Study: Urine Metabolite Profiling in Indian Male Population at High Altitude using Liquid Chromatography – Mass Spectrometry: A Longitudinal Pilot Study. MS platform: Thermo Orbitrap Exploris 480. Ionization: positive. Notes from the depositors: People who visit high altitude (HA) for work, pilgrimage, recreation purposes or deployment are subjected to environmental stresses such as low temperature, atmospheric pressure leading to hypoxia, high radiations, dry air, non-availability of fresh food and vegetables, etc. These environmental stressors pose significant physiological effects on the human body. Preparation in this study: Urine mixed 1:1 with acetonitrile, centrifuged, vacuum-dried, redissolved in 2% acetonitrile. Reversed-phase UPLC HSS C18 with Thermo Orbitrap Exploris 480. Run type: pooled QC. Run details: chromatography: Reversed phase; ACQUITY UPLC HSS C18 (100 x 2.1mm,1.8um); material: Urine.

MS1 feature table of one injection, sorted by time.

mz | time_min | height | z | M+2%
377.1961 | 7.22 | 2.8e6 | - | -
516.3170 | 7.22 | 2.7e6 | - | -
201.0547 | 7.24 | 1.7e7 | - | -
388.1329 | 7.24 | 1.7e7 | - | -
448.2181 | 7.24 | 1.7e7 | 1 | 68
454.2650 | 7.24 | 1.1e7 | - | -
431.2280 | 7.24 | 3.6e6 | - | -
405.1328 | 7.24 | 3.5e6 | - | -
362.1269 | 7.24 | 3.4e6 | - | -
351.2168 | 7.24 | 3.4e6 | - | -
518.2599 | 7.24 | 3.0e6 | - | -
221.1207 | 7.24 | 2.7e6 | - | -
387.2380 | 7.24 | 2.7e6 | - | -
245.1537 | 7.24 | 2.5e6 | - | -
261.1486 | 7.24 | 2.5e6 | - | -
316.1941 | 7.26 | 2.2e7 | 1 | -
246.2429 | 7.26 | 2.0e7 | - | -
344.2433 | 7.26 | 1.7e7 | - | -
492.2233 | 7.26 | 6.1e6 | - | -
179.1067 | 7.26 | 5.9e6 | - | -
271.1541 | 7.26 | 4.8e6 | - | -
297.1699 | 7.26 | 4.6e6 | - | -
500.2129 | 7.26 | 4.2e6 | - | -
480.2249 | 7.26 | 4.1e6 | - | -
498.2340 | 7.26 | 3.7e6 | - | -
412.1871 | 7.26 | 3.4e6 | - | -
542.2711 | 7.26 | 3.4e6 | - | -
306.1372 | 7.27 | 1.8e7 | - | -
529.2395 | 7.27 | 1.6e7 | - | -
119.0855 | 7.27 | 1.5e7 | - | -
255.1592 | 7.27 | 9.5e6 | 1 | -
465.2486 | 7.27 | 9.2e6 | - | -
451.1940 | 7.27 | 9.2e6 | 1 | -
370.1684 | 7.27 | 9.0e6 | - | -
427.1967 | 7.27 | 8.0e6 | - | -
114.1277 | 7.27 | 7.1e6 | - | -
251.1642 | 7.27 | 6.9e6 | - | -
315.2311 | 7.27 | 6.3e6 | - | -
215.1431 | 7.27 | 5.3e6 | - | -
288.1266 | 7.27 | 3.8e6 | - | -
315.1803 | 7.27 | 3.7e6 | - | -
544.2753 | 7.27 | 3.1e6 | - | -
531.2803 | 7.27 | 2.8e6 | - | -
408.2597 | 7.27 | 2.7e6 | - | -
357.2274 | 7.27 | 2.7e6 | - | -
534.3275 | 7.29 | 1.7e7 | 1 | -
478.2650 | 7.29 | 1.3e7 | 1 | -
531.2550 | 7.29 | 1.1e7 | - | -
277.2163 | 7.29 | 8.4e6 | - | -
616.3690 | 7.29 | 6.4e6 | - | -
420.2231 | 7.29 | 5.2e6 | - | -
214.1439 | 7.29 | 5.0e6 | - | -
184.1332 | 7.29 | 5.0e6 | - | -
547.3050 | 7.29 | 3.9e6 | - | -
295.1905 | 7.29 | 3.9e6 | - | -
177.0911 | 7.29 | 3.1e6 | - | -
443.2278 | 7.29 | 2.6e6 | - | -
296.1682 | 7.29 | 2.5e6 | - | -
251.1279 | 7.30 | 1.2e7 | - | -
233.1173 | 7.30 | 1.1e7 | - | -
296.1858 | 7.30 | 9.5e6 | 1 | -
432.2231 | 7.30 | 9.1e6 | 1 | -
310.1650 | 7.30 | 7.9e6 | - | -
277.1799 | 7.30 | 7.3e6 | - | -
286.1650 | 7.30 | 6.5e6 | 1 | -
274.1438 | 7.30 | 5.9e6 | - | -
389.2175 | 7.30 | 5.7e6 | - | -
602.3536 | 7.30 | 5.4e6 | - | -
298.2012 | 7.30 | 4.8e6 | - | -
371.2067 | 7.30 | 4.8e6 | - | -
305.2111 | 7.30 | 4.2e6 | - | -
304.1182 | 7.30 | 4.2e6 | - | -
269.1386 | 7.30 | 3.5e6 | - | -
400.2331 | 7.30 | 3.1e6 | - | -
426.2853 | 7.30 | 2.9e6 | - | -
355.2117 | 7.30 | 2.8e6 | - | -
207.1380 | 7.30 | 2.4e6 | - | -
446.2388 | 7.32 | 1.7e7 | - | -
596.3795 | 7.32 | 1.6e7 | 1 | -
301.2163 | 7.32 | 1.3e7 | - | -
474.2337 | 7.32 | 8.5e6 | - | -
204.0867 | 7.32 | 6.0e6 | - | -
398.2541 | 7.32 | 5.5e6 | - | -
352.2119 | 7.32 | 5.2e6 | - | -
386.2904 | 7.32 | 4.8e6 | - | -
345.2384 | 7.32 | 4.1e6 | - | -
393.1909 | 7.32 | 3.6e6 | - | -
314.1422 | 7.32 | 3.5e6 | - | -
226.3729 | 7.32 | 3.4e6 | - | -
546.2910 | 7.32 | 2.9e6 | - | -
588.3745 | 7.32 | 2.9e6 | - | -
513.2698 | 7.32 | 2.8e6 | - | -
406.2438 | 7.32 | 2.7e6 | - | -
229.1257 | 7.34 | 1.4e7 | - | -
530.2963 | 7.34 | 1.4e7 | 1 | -
518.2959 | 7.34 | 9.0e6 | - | -
344.1971 | 7.34 | 6.0e6 | - | -
566.2233 | 7.34 | 4.6e6 | - | -
355.2632 | 7.34 | 3.9e6 | - | -
367.2117 | 7.34 | 3.8e6 | - | -
550.3226 | 7.34 | 3.7e6 | - | -
430.1712 | 7.34 | 3.0e6 | - | -
483.1976 | 7.35 | 1.0e7 | - | -
440.1918 | 7.35 | 7.4e6 | - | -
222.1125 | 7.35 | 6.2e6 | - | -
147.0805 | 7.35 | 6.2e6 | - | -
508.2211 | 7.35 | 5.6e6 | - | -
385.2224 | 7.35 | 3.8e6 | - | -
189.1638 | 7.35 | 3.5e6 | - | -
506.2599 | 7.35 | 3.2e6 | - | -
342.2098 | 7.35 | 2.6e6 | - | -
543.2551 | 7.37 | 2.2e7 | 1 | -
615.3740 | 7.37 | 2.0e7 | 1 | -
454.2651 | 7.37 | 1.6e7 | 1 | -
632.4004 | 7.37 | 1.5e7 | - | -
221.1537 | 7.37 | 1.4e7 | 1 | -
239.1643 | 7.37 | 1.2e7 | 1 | -
442.2074 | 7.37 | 1.1e7 | - | -
437.2385 | 7.37 | 1.0e7 | - | -
419.2279 | 7.37 | 1.0e7 | - | -
401.2174 | 7.37 | 9.9e6 | 1 | -
415.1967 | 7.37 | 9.2e6 | 1 | -
428.3010 | 7.37 | 8.1e6 | - | -
318.1735 | 7.37 | 8.0e6 | - | -
382.2591 | 7.37 | 7.5e6 | - | -
597.3635 | 7.37 | 6.6e6 | - | -
675.4064 | 7.37 | 5.2e6 | - | -
371.2430 | 7.37 | 4.9e6 | - | -
179.1431 | 7.37 | 4.9e6 | - | -
225.1850 | 7.37 | 4.6e6 | - | -
203.1431 | 7.37 | 4.4e6 | - | -
353.2325 | 7.37 | 4.4e6 | - | -
161.1325 | 7.37 | 4.3e6 | - | -
307.1905 | 7.37 | 4.2e6 | - | -
402.2490 | 7.37 | 3.5e6 | - | -
305.1787 | 7.37 | 3.4e6 | - | -
207.1744 | 7.37 | 3.3e6 | - | -
271.0603 | 7.37 | 3.2e6 | - | -
505.2045 | 7.37 | 3.1e6 | - | -
350.1634 | 7.37 | 2.9e6 | - | -
298.1837 | 7.38 | 1.5e7 | 1 | -
528.3171 | 7.38 | 1.4e7 | - | -
249.1486 | 7.38 | 8.9e6 | 1 | -
315.1955 | 7.38 | 6.8e6 | - | -
511.2906 | 7.38 | 6.2e6 | - | -
571.3227 | 7.38 | 6.2e6 | - | -
231.1381 | 7.38 | 5.2e6 | - | -
425.1811 | 7.38 | 4.7e6 | - | -
436.2180 | 7.38 | 4.4e6 | - | -
469.2183 | 7.38 | 4.3e6 | - | -
263.1643 | 7.38 | 3.9e6 | - | -
456.2231 | 7.38 | 3.6e6 | - | -
397.2223 | 7.38 | 2.5e6 | - | -
406.2075 | 7.40 | 1.9e7 | 1 | -
318.2099 | 7.40 | 1.0e7 | - | -
253.1436 | 7.40 | 1.0e7 | - | -
384.1843 | 7.40 | 7.7e6 | - | -
273.1698 | 7.40 | 7.7e6 | - | -
398.1999 | 7.40 | 7.0e6 | - | -
517.3014 | 7.40 | 6.4e6 | - | -
463.2544 | 7.40 | 4.7e6 | - | -
281.1748 | 7.40 | 4.1e6 | - | -
383.2430 | 7.40 | 2.7e6 | - | -
337.2012 | 7.40 | 2.7e6 | - | -
388.2157 | 7.40 | 2.6e6 | - | -
340.2121 | 7.40 | 2.5e6 | - | -
422.2389 | 7.40 | 2.4e6 | - | -
602.3537 | 7.42 | 1.8e7 | 1 | -
572.2703 | 7.42 | 1.6e7 | 1 | -
629.3893 | 7.42 | 1.2e7 | - | -
163.0754 | 7.42 | 1.0e7 | - | -
321.1812 | 7.42 | 1.0e7 | 1 | -
438.2336 | 7.42 | 9.2e6 | - | -
548.3069 | 7.42 | 8.3e6 | 1 | -
643.3805 | 7.42 | 7.6e6 | 1 | -
337.2375 | 7.42 | 4.8e6 | - | -
373.2223 | 7.42 | 4.2e6 | - | -
516.2443 | 7.42 | 4.0e6 | - | -
379.2119 | 7.42 | 3.7e6 | - | -
586.3588 | 7.42 | 3.2e6 | - | -
567.3166 | 7.42 | 3.1e6 | - | -
528.2809 | 7.42 | 3.1e6 | - | -
356.1164 | 7.42 | 2.9e6 | - | -
379.1738 | 7.42 | 2.6e6 | - | -
495.2228 | 7.43 | 2.2e7 | 1 | -
253.1800 | 7.43 | 9.3e6 | - | -
532.3120 | 7.43 | 8.5e6 | 1 | -
311.1967 | 7.43 | 8.0e6 | - | -
513.2334 | 7.43 | 6.7e6 | - | -
319.1904 | 7.43 | 6.2e6 | - | -
269.2265 | 7.43 | 4.7e6 | - | -
530.2599 | 7.43 | 4.2e6 | - | -
287.2371 | 7.43 | 4.1e6 | - | -
267.1592 | 7.43 | 3.9e6 | - | -
463.2694 | 7.43 | 3.9e6 | - | -
373.2739 | 7.43 | 3.1e6 | - | -
165.0911 | 7.43 | 2.9e6 | - | -
257.2265 | 7.45 | 2.1e7 | 1 | -
350.2328 | 7.45 | 9.8e6 | - | -
555.3277 | 7.45 | 8.6e6 | - | -
626.3528 | 7.45 | 8.2e6 | - | -
529.2943 | 7.45 | 7.6e6 | - | -
530.3327 | 7.45 | 6.4e6 | - | -
364.2485 | 7.45 | 5.9e6 | - | -
135.0805 | 7.45 | 5.9e6 | - | -
433.2588 | 7.45 | 4.0e6 | - | -
369.2275 | 7.45 | 3.7e6 | - | -
466.1977 | 7.45 | 3.5e6 | - | -
293.1749 | 7.45 | 2.7e6 | - | -
522.2448 | 7.45 | 2.7e6 | - | -
215.1431 | 7.47 | 1.3e7 | 1 | -
358.1685 | 7.47 | 9.4e6 | 1 | -
431.1680 | 7.47 | 8.8e6 | - | -
405.2638 | 7.47 | 8.5e6 | - | -
466.3166 | 7.47 | 8.1e6 | - | -
445.2435 | 7.47 | 8.1e6 | 1 | -
523.2862 | 7.47 | 5.5e6 | - | -
325.1759 | 7.47 | 4.4e6 | - | -
394.2226 | 7.47 | 4.2e6 | - | -
341.1962 | 7.47 | 3.9e6 | - | -
454.2438 | 7.47 | 3.5e6 | - | -
485.2365 | 7.47 | 3.3e6 | - | -
269.2113 | 7.47 | 3.1e6 | - | -
368.2435 | 7.47 | 2.5e6 | - | -
287.2218 | 7.47 | 2.5e6 | - | -
473.2493 | 7.47 | 2.5e6 | - | -
342.1735 | 7.47 | 2.4e6 | - | -
428.2282 | 7.48 | 1.9e7 | 1 | -
436.2545 | 7.48 | 1.5e7 | 1 | -
434.2388 | 7.48 | 1.0e7 | - | -
241.1799 | 7.48 | 8.8e6 | - | -
417.2123 | 7.48 | 8.3e6 | - | -
249.1850 | 7.48 | 7.4e6 | - | -
378.1737 | 7.48 | 6.2e6 | - | -
502.2648 | 7.48 | 5.2e6 | - | -
251.2007 | 7.48 | 4.7e6 | - | -
121.1012 | 7.48 | 4.0e6 | - | -
337.2124 | 7.48 | 3.9e6 | - | -
323.1858 | 7.48 | 3.4e6 | - | -
320.1528 | 7.48 | 3.3e6 | - | -
460.2544 | 7.48 | 3.2e6 | - | -
479.2597 | 7.48 | 3.2e6 | - | -
334.1684 | 7.48 | 3.0e6 | - | -
477.2453 | 7.48 | 2.5e6 | - | -
323.1967 | 7.50 | 2.2e7 | 1 | -
344.2256 | 7.50 | 1.2e7 | 1 | -
646.4162 | 7.50 | 1.0e7 | 1 | -
485.2133 | 7.50 | 1.0e7 | - | -
323.2582 | 7.50 | 9.4e6 | - | -
426.1948 | 7.50 | 8.9e6 | - | -
305.2476 | 7.50 | 7.1e6 | - | -
149.0961 | 7.50 | 4.9e6 | - | -
306.1737 | 7.50 | 4.8e6 | - | -
263.2119 | 7.50 | 4.6e6 | - | -
333.2273 | 7.50 | 4.3e6 | - | -
519.3168 | 7.50 | 4.1e6 | - | -
568.3481 | 7.50 | 3.7e6 | - | -
396.2230 | 7.50 | 3.3e6 | - | -
341.2688 | 7.50 | 2.9e6 | - | -
291.1956 | 7.50 | 2.8e6 | - | -
381.2274 | 7.50 | 2.8e6 | - | -
487.2289 | 7.52 | 1.1e7 | 1 | -
493.2435 | 7.52 | 8.7e6 | - | -
494.2598 | 7.52 | 8.5e6 | - | -
332.1528 | 7.52 | 8.4e6 | - | -
164.0376 | 7.52 | 6.2e6 | - | -
284.1857 | 7.52 | 5.3e6 | - | -
536.3435 | 7.52 | 4.6e6 | - | -
309.2061 | 7.52 | 3.8e6 | - | -
317.2113 | 7.52 | 3.5e6 | - | -
256.1908 | 7.52 | 3.3e6 | - | -
506.2962 | 7.53 | 1.9e7 | 1 | -
346.2127 | 7.53 | 1.4e7 | - | -
509.2864 | 7.53 | 4.9e6 | - | -
325.2739 | 7.53 | 4.1e6 | - | -
327.2167 | 7.53 | 4.0e6 | - | -
343.2227 | 7.53 | 3.3e6 | - | -
355.2481 | 7.53 | 3.0e6 | - | -
354.1008 | 7.55 | 1.8e7 | 1 | -
534.3277 | 7.55 | 1.2e7 | 1 | -
558.3286 | 7.55 | 4.8e6 | - | -
396.1843 | 7.55 | 4.7e6 | - | -
412.3061 | 7.55 | 3.6e6 | - | -
427.2329 | 7.55 | 2.7e6 | - | -
740.4005 | 7.55 | 2.5e6 | - | -
527.2965 | 7.57 | 1.5e7 | 1 | -
928.4535 | 7.57 | 1.1e7 | 1 | -
331.2673 | 7.57 | 5.7e6 | - | -
414.2855 | 7.57 | 3.7e6 | - | -
584.3430 | 7.57 | 3.4e6 | - | -
558.2294 | 7.57 | 2.7e6 | - | -
228.1595 | 7.57 | 2.7e6 | - | -
295.2017 | 7.57 | 2.5e6 | - | -
467.1526 | 7.58 | 1.5e7 | 1 | -
210.1206 | 7.58 | 8.1e6 | - | -
199.1482 | 7.58 | 7.3e6 | - | -
542.2711 | 7.58 | 7.1e6 | - | -
950.5471 | 7.58 | 5.5e6 | 1 | -
482.2389 | 7.58 | 3.9e6 | - | -
306.2064 | 7.58 | 3.6e6 | - | -
906.3604 | 7.58 | 3.1e6 | - | -
499.2655 | 7.58 | 2.9e6 | - | -
175.1482 | 7.58 | 2.9e6 | - | -
366.2641 | 7.60 | 1.7e7 | 1 | -
452.2494 | 7.60 | 1.6e7 | 1 | -
474.2700 | 7.60 | 8.0e6 | 1 | -
489.2443 | 7.60 | 7.2e6 | 1 | -
407.2794 | 7.60 | 6.0e6 | - | -
368.1893 | 7.60 | 6.0e6 | - | -
993.5530 | 7.60 | 5.4e6 | - | -
263.2007 | 7.60 | 5.2e6 | - | -
326.2327 | 7.60 | 3.6e6 | - | -
215.1431 | 7.61 | 1.8e7 | 1 | -
448.2544 | 7.61 | 1.6e7 | 1 | -
531.3101 | 7.61 | 7.1e6 | - | -
255.1956 | 7.61 | 5.4e6 | - | -
288.1596 | 7.61 | 4.4e6 | - | -
471.2598 | 7.61 | 4.3e6 | - | -
402.1948 | 7.61 | 4.1e6 | - | -
514.2648 | 7.61 | 3.6e6 | - | -
431.2280 | 7.61 | 3.3e6 | - | -
488.2491 | 7.61 | 2.6e6 | - | -
418.1662 | 7.61 | 2.5e6 | - | -
571.3227 | 7.63 | 2.0e7 | 1 | -
427.1602 | 7.63 | 1.4e7 | 1 | -
528.3170 | 7.63 | 1.1e7 | 1 | -
408.2232 | 7.63 | 9.3e6 | - | -
409.1497 | 7.63 | 4.3e6 | - | -
511.2906 | 7.63 | 3.0e6 | - | -
299.2370 | 7.63 | 2.8e6 | - | -
300.1806 | 7.63 | 2.6e6 | - | -
344.1892 | 7.65 | 1.2e7 | 1 | -
318.3004 | 7.65 | 9.7e6 | - | -
476.2493 | 7.65 | 9.2e6 | - | -
230.2480 | 7.65 | 9.1e6 | - | -
626.3898 | 7.65 | 7.7e6 | 1 | -
474.2160 | 7.65 | 4.9e6 | - | -
609.3634 | 7.65 | 3.9e6 | - | -
339.2532 | 7.65 | 3.9e6 | - | -
640.3690 | 7.65 | 3.3e6 | - | -
303.2319 | 7.65 | 3.1e6 | - | -
354.1737 | 7.65 | 2.7e6 | - | -
432.3112 | 7.66 | 1.8e7 | 1 | -
430.2439 | 7.66 | 1.6e7 | 1 | -
321.2426 | 7.66 | 9.8e6 | 1 | -
325.2122 | 7.66 | 8.7e6 | 1 | -
298.2014 | 7.66 | 7.0e6 | 1 | -
482.2962 | 7.66 | 6.1e6 | - | -
414.3006 | 7.66 | 4.5e6 | - | -
435.1993 | 7.66 | 4.2e6 | - | -
478.2472 | 7.66 | 3.8e6 | - | -
444.2232 | 7.68 | 1.7e7 | 1 | -
433.1837 | 7.68 | 1.6e7 | 1 | -
217.1588 | 7.68 | 1.4e7 | 1 | -
121.1012 | 7.68 | 1.2e7 | - | -
393.1912 | 7.68 | 8.8e6 | 1 | -
356.1529 | 7.68 | 8.8e6 | 1 | -
301.2120 | 7.68 | 7.1e6 | - | -
479.2758 | 7.68 | 3.7e6 | - | -
528.2630 | 7.68 | 3.6e6 | - | -
458.2387 | 7.68 | 3.3e6 | - | -
375.1804 | 7.68 | 3.0e6 | - | -
354.2641 | 7.68 | 2.8e6 | - | -
490.2648 | 7.68 | 2.4e6 | - | -
464.2493 | 7.70 | 4.7e6 | - | -
528.2805 | 7.70 | 3.7e6 | - | -
462.2701 | 7.70 | 3.4e6 | - | -
669.3956 | 7.70 | 2.6e6 | - | -
252.1596 | 7.71 | 7.2e6 | - | -
386.2904 | 7.71 | 5.2e6 | - | -
410.2904 | 7.73 | 1.2e7 | 1 | 8
414.2490 | 7.73 | 1.0e7 | - | -
438.2700 | 7.73 | 6.6e6 | - | -
437.2150 | 7.73 | 6.0e6 | - | -
551.3176 | 7.73 | 5.2e6 | - | -
221.1901 | 7.73 | 3.6e6 | - | -
378.2278 | 7.73 | 3.6e6 | - | -
373.2586 | 7.73 | 2.6e6 | - | -
316.2119 | 7.75 | 3.6e6 | - | -
370.2050 | 7.75 | 3.4e6 | - | -
466.2649 | 7.75 | 2.6e6 | - | -
586.3587 | 7.76 | 1.3e7 | 1 | -
557.3257 | 7.76 | 1.2e7 | 1 | -
485.2681 | 7.76 | 9.8e6 | 1 | -
258.2429 | 7.76 | 7.5e6 | - | -
629.3644 | 7.76 | 4.6e6 | - | -
357.2786 | 7.76 | 3.2e6 | - | -
334.1684 | 7.76 | 2.5e6 | - | -
423.2744 | 7.76 | 2.4e6 | - | -
380.1893 | 7.78 | 6.4e6 | 1 | -
398.1999 | 7.78 | 3.8e6 | 1 | -
450.2702 | 7.78 | 3.0e6 | - | -
368.2798 | 7.79 | 2.2e7 | 1 | -
491.2855 | 7.79 | 1.9e7 | 1 | -
473.2749 | 7.79 | 1.5e7 | 1 | -
279.2319 | 7.79 | 7.1e6 | 1 | -
513.2674 | 7.79 | 5.7e6 | - | -
342.2277 | 7.79 | 4.4e6 | - | -
360.1842 | 7.79 | 4.1e6 | - | -
297.2425 | 7.79 | 3.7e6 | - | -
